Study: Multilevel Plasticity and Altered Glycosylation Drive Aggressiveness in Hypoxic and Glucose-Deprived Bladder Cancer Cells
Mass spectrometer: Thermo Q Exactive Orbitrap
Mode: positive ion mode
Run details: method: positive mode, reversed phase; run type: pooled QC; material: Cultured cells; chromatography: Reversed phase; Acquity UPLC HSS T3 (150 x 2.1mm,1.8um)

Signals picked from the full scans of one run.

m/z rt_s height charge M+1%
428.3732 471 8.2e6 1 29
327.0777 472 3.8e5 - -
480.3082 474 4.2e5 1 25
111.0395 475 8.4e5 - -
267.1717 475 4.0e5 1 16
522.3551 478 1.1e6 1 27
280.6546 478 4.4e5 2 31
454.3888 480 4.4e5 1 27
265.2161 486 1.0e6 1 17
480.3083 487 5.0e5 1 24
79.0219 488 2.0e6 - -
438.2977 488 7.2e5 1 25
522.3553 491 1.6e6 1 31
104.1075 491 6.7e5 - -
280.6547 491 5.1e5 2 31
185.0234 494 3.6e5 - -
308.2793 495 9.4e5 1 17
291.2528 495 8.2e5 1 18
247.2267 495 5.9e5 1 15
245.1747 495 4.1e5 - -
79.0219 499 2.1e6 - -
89.0716 499 1.7e6 - -
89.0715 504 1.7e6 - -
399.2504 508 1.9e6 1 20
163.0753 508 8.5e5 1 10
89.0715 511 1.6e6 - -
173.0786 512 3.8e5 - -
313.1431 516 1.4e7 1 20
335.1250 516 4.5e6 1 22
351.0990 516 2.1e6 1 20
91.0548 516 1.6e6 1 9
319.1513 516 7.8e5 1 22
364.2690 518 7.6e5 1 20
143.1067 518 3.7e5 - -
269.2474 523 7.3e5 - -
369.3514 523 4.6e5 - -
223.0964 526 3.2e6 1 16
285.1670 526 1.3e6 - -
279.1587 527 1.4e8 1 18
136.0216 527 2.0e7 - -
